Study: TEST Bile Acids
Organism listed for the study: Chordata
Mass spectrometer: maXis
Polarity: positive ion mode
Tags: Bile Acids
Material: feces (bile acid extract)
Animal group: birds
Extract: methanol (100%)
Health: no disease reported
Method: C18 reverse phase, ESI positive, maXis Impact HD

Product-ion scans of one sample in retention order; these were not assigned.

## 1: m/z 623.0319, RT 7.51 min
              mz    abundance (%)
=================================
        331.9514               12
        393.9701               20
        413.9767               12
        415.9735               12
        455.9877               20
        475.9918               25
        477.9894               40
        540.0065              100
        558.0178               33
        623.0314               91

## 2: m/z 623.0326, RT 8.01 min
              mz    abundance (%)
=================================
        393.9723               21
        413.9776               14
        415.9738               14
        455.9877               18
        475.9948               22
        477.9910               37
        540.0064              100
        541.0093               12
        558.0200               32
        623.0335               90

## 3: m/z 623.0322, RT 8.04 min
              mz    abundance (%)
=================================
        393.9711               22
        413.9785               12
        415.9742               15
        455.9883               18
        475.9946               20
        477.9903               39
        540.0066              100
        541.0076               13
        558.0175               33
        623.0330              100

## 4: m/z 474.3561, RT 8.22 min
              mz    abundance (%)
=================================
        192.0346                5
        199.0965                5
        249.0694               28
        250.0718               12
        282.1094                5
        305.1312               64
        306.1307               23
        361.1913              100
        362.1977               13
        417.2526               15

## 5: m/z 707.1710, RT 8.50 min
              mz    abundance (%)
=================================
        184.0733              100
        223.0642                5
        225.0576                6
        299.0592                7
        355.0701               10
        356.0661                6
        357.0690                8
        358.0656                6
        373.0946                5
        707.1690               60

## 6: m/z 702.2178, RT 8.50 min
              mz    abundance (%)
=================================
        184.0753               93
        223.0633               36
        297.0817               17
        299.0625               36
        355.0692              100
        356.0699               29
        359.0282               30
        360.0329               16
        371.1023               47
        429.0891               37

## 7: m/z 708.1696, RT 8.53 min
              mz    abundance (%)
=================================
        184.0737              100
        185.0770               19
        708.1658                8

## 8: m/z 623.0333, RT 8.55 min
              mz    abundance (%)
=================================
        393.9712               21
        413.9767               12
        415.9745               11
        455.9868               21
        475.9936               23
        477.9897               39
        540.0064              100
        541.0093               14
        558.0175               32
        623.0333               90

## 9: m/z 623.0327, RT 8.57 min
              mz    abundance (%)
=================================
        393.9702               21
        413.9767               14
        415.9735               13
        455.9883               18
        475.9938               23
        477.9908               36
        540.0069              100
        541.0101               12
        558.0184               31
        623.0331               95

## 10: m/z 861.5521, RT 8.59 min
              mz    abundance (%)
=================================
        415.1760              100
        416.1779               28
        471.2387               81
        472.2411               23
        527.3015               74
        528.3057               25
        563.2287               23
        619.2919                9
        675.3575                9
        731.4158               13

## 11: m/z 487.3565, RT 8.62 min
              mz    abundance (%)
=================================
        183.0823                5
        277.1225              100
        278.1265               21
        319.1716               16
        487.3613                5

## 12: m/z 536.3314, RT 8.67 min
              mz    abundance (%)
=================================
        253.0434               24
        271.0586                7
        281.2964               15
        282.2804              100
        283.2838               10
        299.3086               24
        309.1093               14
        311.1212                8
        365.1692               41
        366.1808                7

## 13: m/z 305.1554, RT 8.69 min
              mz    abundance (%)
=================================
        154.0227                6
        165.9989                7
        212.2381               14
        232.1043                6
        239.1198                6
        244.1387                6
        305.1562              100

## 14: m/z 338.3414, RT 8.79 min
              mz    abundance (%)
=================================
         97.1006               44
        107.0886               70
        111.0812              100
        123.1189               44
        135.1171               90
        136.1211               55
        156.1701               38
        158.1567               43
        163.1455               60
        338.3463               53

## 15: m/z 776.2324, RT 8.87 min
              mz    abundance (%)
=================================
        184.0744               32
        223.0631               66
        299.0628               88
        300.0616               28
        355.0703              100
        356.0713               45
        359.0290               77
        360.0307               29
        371.1032               32
        373.0812               27

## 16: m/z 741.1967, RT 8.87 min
              mz    abundance (%)
=================================
        167.0548               42
        225.0447               23
        239.0941               32
        299.0607              100
        300.0612               29
        301.0594               17
        344.9721               20
        359.0309               64
        360.0264               18
        415.0367               26

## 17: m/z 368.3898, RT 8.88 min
              mz    abundance (%)
=================================
        130.1599                7
        150.1043                5
        159.1133               11
        184.0721                9
        281.1088                5
        284.3021                9
        305.3039                5
        312.3248               21
        366.3735                5
        368.3900              100

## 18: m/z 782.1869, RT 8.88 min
              mz    abundance (%)
=================================
        184.0736              100
        185.0772                5
        299.0618                5
        357.0625                5
        359.0296                4
        782.1869               28

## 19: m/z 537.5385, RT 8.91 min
              mz    abundance (%)
=================================
        253.0443                5
        277.1454                5
        281.2980               20
        282.2799              100
        283.2765               14
        299.3044               24
        307.1115                7
        363.1751                7
        441.2448                5
        534.3294                5

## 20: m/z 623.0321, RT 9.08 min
              mz    abundance (%)
=================================
        393.9711               22
        413.9763               16
        415.9737               13
        455.9880               19
        475.9940               20
        477.9903               37
        540.0063              100
        541.0103               12
        558.0167               37
        623.0328              100

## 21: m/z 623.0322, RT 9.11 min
              mz    abundance (%)
=================================
        331.9546               13
        393.9714               21
        413.9773               15
        415.9737               12
        455.9874               17
        475.9949               21
        477.9905               39
        540.0057              100
        558.0159               34
        623.0328               99

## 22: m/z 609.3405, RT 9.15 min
              mz    abundance (%)
=================================
        109.1057                6
        133.0918                7
        284.0470                7
        308.2970               13
        310.3116                8
        325.1380                7
        327.3417                7
        342.9960                7
        563.5599                7
        609.3395              100

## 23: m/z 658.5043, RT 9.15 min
              mz    abundance (%)
=================================
        153.0181                4
        227.0849                6
        315.0547                4
        432.2260                6
        434.2412                5
        544.3554                6
        546.3808               20
        547.3795               12
        656.4926               12
        658.5020              100

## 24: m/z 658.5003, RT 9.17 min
              mz    abundance (%)
=================================
        123.0851                4
        235.1358                4
        306.1378                5
        313.1580                4
        434.2539                7
        546.3729               41
        547.3865                7
        623.3000                4
        656.4330                4
        658.5013              100

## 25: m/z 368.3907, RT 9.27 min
              mz    abundance (%)
=================================
         95.0875                4
        161.1366                4
        242.2435                7
        368.3895              100

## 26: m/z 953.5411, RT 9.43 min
              mz    abundance (%)
=================================
        163.1131               10
        415.1779               18
        563.2274              100
        564.2303               38
        619.2922               63
        620.2959               21
        675.3564               52
        676.3627               17
        731.4158               38
        732.4241               19

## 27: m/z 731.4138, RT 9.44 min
              mz    abundance (%)
=================================
        107.0522                6
        147.0788                8
        149.0580                6
        163.1117              100
        184.0759                9
        205.1232               15
        563.2297               10
        569.3096               13
        570.3060                6
        731.4185               35

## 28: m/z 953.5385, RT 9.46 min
              mz    abundance (%)
=================================
        163.1145               13
        205.1263               15
        563.2289              100
        564.2302               36
        619.2897               54
        620.2930               13
        675.3484               36
        676.3574               13
        731.4147               22
        732.4196               12

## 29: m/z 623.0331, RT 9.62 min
              mz    abundance (%)
=================================
        393.9712               21
        413.9775               14
        415.9732               14
        455.9884               17
        475.9936               24
        477.9891               35
        540.0065              100
        541.0096               13
        558.0167               35
        623.0330               93

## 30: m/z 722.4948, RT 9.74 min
              mz    abundance (%)
=================================
        439.2038               16
        495.2657               91
        496.2714               24
        551.3287              100
        552.3322               37
        607.3912               83
        608.3932               37
        663.4526               40
        664.4556               20
        685.4348               30

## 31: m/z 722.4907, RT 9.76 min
              mz    abundance (%)
=================================
        439.2034               15
        495.2660               82
        496.2699               25
        551.3286              100
        552.3325               31
        607.3915               83
        608.3945               32
        663.4540               41
        664.4572               19
        685.4357               25

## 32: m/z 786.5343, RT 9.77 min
              mz    abundance (%)
=================================
        124.0874              100
        125.0840               13
        495.2672               39
        496.2676               10
        551.3279               45
        552.3318               15
        607.3895               44
        608.3956               22
        663.4528               29
        664.4609               12

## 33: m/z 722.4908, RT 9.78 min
              mz    abundance (%)
=================================
        439.2036               21
        495.2659              100
        496.2694               29
        551.3279               98
        552.3325               33
        607.3913               75
        608.3935               28
        663.4536               39
        664.4560               18
        685.4348               27

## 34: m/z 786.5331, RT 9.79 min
              mz    abundance (%)
=================================
        124.0872              100
        125.0826               22
        184.0714               10
        495.2645               34
        496.2672               11
        551.3306               48
        552.3335               19
        607.3918               31
        608.3959               15
        663.4537               18

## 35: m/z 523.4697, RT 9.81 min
              mz    abundance (%)
=================================
         98.0613                6
        299.3044                5
        429.1313                5
        523.4717              100

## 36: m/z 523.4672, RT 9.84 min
              mz    abundance (%)
=================================
        118.9659                5
        188.0190                5
        252.2210                4
        523.4720              100

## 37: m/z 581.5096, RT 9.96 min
              mz    abundance (%)
=================================
        119.0852                3
        222.1962                4
        282.2712                7
        310.3165                4
        324.2930                4
        564.5279                7
        579.2803                3
        579.3754               10
        579.5098                4
        581.5142              100

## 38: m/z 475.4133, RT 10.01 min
              mz    abundance (%)
=================================
         95.0882                6
        107.0508              100
        135.9704                6
        147.0842                5
        149.0623               33
        163.1113               47
        164.1132               11
        205.1207                7
        473.3466                8

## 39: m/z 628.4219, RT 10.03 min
              mz    abundance (%)
=================================
        313.0736               22
        529.3185               22
        530.3336               39
        572.3727              100
        573.3747               36
        574.3765               34
        587.3890               22
        588.4091               16
        589.4003               17
        605.4088               28

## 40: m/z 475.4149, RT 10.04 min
              mz    abundance (%)
=================================
        107.0494              100
        108.0526                9
        121.0675                5
        147.0795                7
        149.0592               51
        150.0615                7
        163.1134               27
        164.1157               12
        205.1248                6

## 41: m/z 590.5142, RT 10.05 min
              mz    abundance (%)
=================================
        107.0503               79
        121.0686                9
        149.0596              100
        150.0644                7
        163.1127               35
        167.0732                7
        205.1223                7
        219.1749               10
        310.3105               23
        419.3558                8

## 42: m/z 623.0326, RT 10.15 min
              mz    abundance (%)
=================================
        331.9521               14
        393.9704               23
        413.9746               14
        415.9730               16
        455.9886               19
        475.9932               24
        477.9894               44
        540.0070              100
        558.0172               37
        623.0323               91

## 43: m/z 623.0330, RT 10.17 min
              mz    abundance (%)
=================================
        331.9539               12
        393.9722               25
        413.9775               13
        415.9731               14
        455.9882               16
        475.9935               20
        477.9906               41
        540.0071              100
        558.0176               27
        623.0332               92

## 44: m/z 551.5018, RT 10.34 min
              mz    abundance (%)
=================================
        174.9968                4
        189.0359                5
        296.2633                4
        549.3786                4
        551.5008              100

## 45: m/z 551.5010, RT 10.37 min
              mz    abundance (%)
=================================
        111.0535                6
        209.0774                6
        220.1691                5
        293.1756                5
        298.3476               16
        490.1844                5
        549.3310                7
        549.3558                7
        551.4993              100

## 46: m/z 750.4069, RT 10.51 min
              mz    abundance (%)
=================================
        709.3782              100
        710.3831               47
        711.3813               50
        712.3807               14

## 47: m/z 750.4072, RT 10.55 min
              mz    abundance (%)
=================================
        709.3794              100
        710.3835               48
        711.3800               47
        712.3846               14

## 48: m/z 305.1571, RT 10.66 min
              mz    abundance (%)
=================================
        212.2366               10
        257.0150                5
        259.9426                5
        303.1419                6
        303.3055                8
        305.1560              100

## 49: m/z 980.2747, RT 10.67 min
              mz    abundance (%)
=================================
        225.0428               24
        239.0953               76
        295.1014               22
        299.0613              100
        300.0633               26
        355.0694               73
        356.0674               22
        359.0290               39
        429.0892               42
        503.1043               30

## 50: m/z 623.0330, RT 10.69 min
              mz    abundance (%)
=================================
        289.9440               13
        331.9518               20
        393.9708               28
        415.9705               16
        455.9861               20
        475.9915               27
        477.9920               43
        540.0070              100
        558.0226               34
        623.0322               93

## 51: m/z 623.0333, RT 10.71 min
              mz    abundance (%)
=================================
        351.9622               14
        393.9709               33
        413.9770               19
        415.9713               14
        455.9868               19
        475.9958               25
        477.9906               38
        540.0063               85
        558.0165               38
        623.0336              100

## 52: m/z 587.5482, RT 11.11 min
              mz    abundance (%)
=================================
        159.0077                5
        184.8937                5
        205.0443                5
        259.0897                4
        376.2854                4
        585.4362                4
        587.5492              100

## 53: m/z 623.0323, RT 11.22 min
              mz    abundance (%)
=================================
        331.9543               11
        351.9560               11
        393.9692               18
        415.9702               19
        475.9988               15
        477.9902               25
        540.0067              100
        541.0166               11
        558.0221               27
        623.0305               69

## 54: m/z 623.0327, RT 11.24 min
              mz    abundance (%)
=================================
        393.9662               32
        413.9762               21
        415.9742               18
        455.9861               38
        475.9893               16
        477.9891               43
        540.0024               87
        541.0103               15
        558.0167               23
        623.0300              100

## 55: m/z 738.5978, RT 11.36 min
              mz    abundance (%)
=================================
        278.1744                5
        670.6122              100
        671.6095               36
        672.6024               19

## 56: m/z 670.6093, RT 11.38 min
              mz    abundance (%)
=================================
        175.9941                3
        181.0886                2
        283.2702                4
        670.6070              100

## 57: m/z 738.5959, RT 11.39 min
              mz    abundance (%)
=================================
        137.0568                5
        247.0050                5
        435.0182                6
        486.9924                6
        520.2831                5
        670.6122              100
        671.6177               42
        672.6245               13
        735.4419                6
        735.4919                7

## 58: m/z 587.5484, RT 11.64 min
              mz    abundance (%)
=================================
        156.9868                8
        175.0484                6
        177.0874                5
        185.1016                6
        195.1046                6
        197.0784                5
        226.9506                5
        585.4210                6
        585.4615                6
        587.5484              100

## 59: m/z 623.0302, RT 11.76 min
              mz    abundance (%)
=================================
        393.9693               25
        413.9814               14
        455.9922               15
        475.9946               17
        477.9897               20
        540.0084              100
        541.0050               16
        558.0109               34
        621.4291               17
        623.0330               78

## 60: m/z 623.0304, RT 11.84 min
              mz    abundance (%)
=================================
        331.9510               12
        393.9770               17
        413.9844               17
        415.9664               14
        455.9871               16
        475.9956               21
        477.9863               33
        540.0055               70
        558.0180               33
        623.0311              100

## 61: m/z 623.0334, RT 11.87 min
              mz    abundance (%)
=================================
        331.9519               17
        393.9647               17
        415.9679               15
        475.9919               26
        477.9917               31
        540.0043               56
        541.0135               20
        558.0208               34
        621.4244                9
        623.0305              100

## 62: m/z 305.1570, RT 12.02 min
              mz    abundance (%)
=================================
        212.2419               11
        303.1425               11
        305.1570              100

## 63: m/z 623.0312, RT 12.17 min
              mz    abundance (%)
=================================
        331.9515               21
        393.9707               20
        413.9763               28
        415.9704               16
        455.9897               34
        475.9942               40
        477.9879               51
        540.0062               99
        558.0169               36
        623.0317              100

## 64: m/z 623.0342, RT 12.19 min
              mz    abundance (%)
=================================
        226.9503               22
        393.9722               20
        413.9776               12
        415.9743               12
        455.9847               17
        475.9923               23
        477.9894               38
        540.0073              100
        558.0154               42
        623.0322               86

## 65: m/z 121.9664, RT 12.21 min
              mz    abundance (%)
=================================
        106.0672               40
        107.0617              100
        121.9664               34

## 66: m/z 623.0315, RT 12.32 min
              mz    abundance (%)
=================================
        331.9538               12
        393.9702               20
        413.9744               12
        415.9725               12
        455.9882               19
        475.9940               21
        477.9891               37
        540.0049              100
        558.0138               31
        623.0322               95

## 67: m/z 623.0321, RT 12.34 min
              mz    abundance (%)
=================================
        331.9523               11
        393.9698               22
        413.9775               13
        415.9723               13
        455.9864               21
        475.9945               22
        477.9893               38
        540.0065              100
        558.0170               31
        623.0322               88

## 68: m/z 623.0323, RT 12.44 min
              mz    abundance (%)
=================================
        393.9713               20
        413.9766               13
        415.9733               13
        455.9875               18
        475.9938               20
        477.9890               39
        540.0060               99
        541.0108               12
        558.0167               33
        623.0321              100

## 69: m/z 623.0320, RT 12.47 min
              mz    abundance (%)
=================================
        393.9712               25
        413.9773               13
        415.9725               15
        455.9871               21
        475.9951               22
        477.9893               37
        540.0066              100
        541.0092               13
        558.0170               35
        623.0319               98

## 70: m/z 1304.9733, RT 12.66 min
              mz    abundance (%)
=================================
        622.0272               16
        683.9541               13
        701.9609              100
        702.9636               12
        703.9603               43
        704.9670               10
        705.9880                6
        711.9441                9
        713.9453                7
       1304.9666               28

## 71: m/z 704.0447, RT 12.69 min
              mz    abundance (%)
=================================
        250.9409                9
        282.8874                8
        543.1689                5
        546.6560                5
        575.7132                6
        602.0274               11
        622.0229               22
        644.0087              100
        645.0269                9
        661.6721                6

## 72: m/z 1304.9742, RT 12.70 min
              mz    abundance (%)
=================================
        622.0258               17
        623.0488                5
        683.9534               12
        701.9613              100
        702.9647               19
        703.9592               45
        704.9661                6
        711.9626                7
       1073.2161                5
       1304.9830               33

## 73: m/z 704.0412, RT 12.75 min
              mz    abundance (%)
=================================
        396.8748                5
        501.6885                6
        533.0034                7
        536.6672                6
        576.6471                6
        582.0261                8
        602.0199               23
        622.0244               19
        644.0106              100
        645.0107                8

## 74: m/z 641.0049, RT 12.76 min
              mz    abundance (%)
=================================
        232.9242                8
        250.9328                8
        266.9142                8
        317.9417                7
        418.8115                8
        582.0294                7
        602.0270              100
        603.0172               17
        622.0280               19
        641.0041                7

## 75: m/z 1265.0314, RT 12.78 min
              mz    abundance (%)
=================================
        622.0253               25
        644.0134              100
        645.0145               22

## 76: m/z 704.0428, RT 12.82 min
              mz    abundance (%)
=================================
        190.9639                6
        250.9478               12
        539.9959                6
        582.0047                6
        602.0267               24
        622.0354               18
        644.0175              100
        645.0028               14
        650.4974                5
        685.9547                8

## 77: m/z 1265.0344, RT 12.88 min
              mz    abundance (%)
=================================
        282.8849                5
        284.9326                5
        622.0332               12
        623.0311                5
        644.0101              100
        645.0148               20

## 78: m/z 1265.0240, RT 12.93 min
              mz    abundance (%)
=================================
        622.0261               11
        623.0249                4
        644.0117              100
        645.0165               17

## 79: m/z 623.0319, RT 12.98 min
              mz    abundance (%)
=================================
        393.9713               20
        413.9768               13
        415.9720               13
        455.9871               19
        475.9944               21
        477.9899               39
        540.0062               95
        541.0077               12
        558.0161               32
        623.0319              100

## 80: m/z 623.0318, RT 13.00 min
              mz    abundance (%)
=================================
        393.9713               20
        413.9756               13
        415.9736               13
        455.9884               18
        475.9926               23
        477.9892               37
        540.0067              100
        541.0111               11
        558.0169               29
        623.0320               97

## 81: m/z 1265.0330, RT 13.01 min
              mz    abundance (%)
=================================
        622.0272               11
        644.0122              100
        645.0093               21

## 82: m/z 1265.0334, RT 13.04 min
              mz    abundance (%)
=================================
        622.0158               11
        644.0112              100
        645.0088               25

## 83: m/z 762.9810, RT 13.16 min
              mz    abundance (%)
=================================
        540.0027               40
        602.0205               72
        603.0233               12
        675.9678               16
        677.9667               58
        693.9592               13
        695.9753              100
        697.9794               12
        721.9525               44
        739.9632               50

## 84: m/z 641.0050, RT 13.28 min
              mz    abundance (%)
=================================
        540.0027               15
        562.0072               10
        582.0175               10
        602.0245              100
        603.0158               16

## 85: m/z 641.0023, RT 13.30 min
              mz    abundance (%)
=================================
        271.9749               14
        602.0269              100
        622.0375               14

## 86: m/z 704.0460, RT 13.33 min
              mz    abundance (%)
=================================
        328.0062                4
        602.0199               23
        644.0118              100
        645.0143               11
        677.9822                4
        685.9532                5

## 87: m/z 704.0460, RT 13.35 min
              mz    abundance (%)
=================================
        351.9625                5
        582.0105                5
        583.0234                8
        602.0487               16
        603.0164                6
        612.9575                5
        644.0138              100
        645.0026               15

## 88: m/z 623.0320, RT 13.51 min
              mz    abundance (%)
=================================
        393.9702               21
        413.9758               13
        415.9720               14
        455.9877               16
        475.9920               23
        477.9897               37
        540.0054               91
        541.0080               10
        558.0167               31
        623.0310              100

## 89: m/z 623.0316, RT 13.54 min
              mz    abundance (%)
=================================
        393.9706               21
        413.9765               13
        415.9715               13
        455.9877               18
        475.9930               21
        477.9886               40
        540.0059               97
        541.0086               11
        558.0162               33
        623.0312              100

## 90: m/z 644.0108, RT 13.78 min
              mz    abundance (%)
=================================
        267.9412                5
        312.0034                4
        455.9781                6
        582.0215                6
        602.0269               27
        603.0311               12
        644.0121              100

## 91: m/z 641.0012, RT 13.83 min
              mz    abundance (%)
=================================
        182.0360                9
        188.0024                9
        455.9891               14
        477.9840               12
        540.0069               11
        582.0157                9
        602.0283              100
        603.0600                8
        637.9805                8
        640.9984               30

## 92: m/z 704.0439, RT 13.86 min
              mz    abundance (%)
=================================
        525.7281                4
        602.0250               24
        622.0313               10
        644.0120              100
        645.0046               17
        685.9821                9

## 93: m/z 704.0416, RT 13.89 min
              mz    abundance (%)
=================================
        456.0026                5
        582.0114                5
        602.0267               20
        644.0091              100
        645.0079               18
        685.9851                9
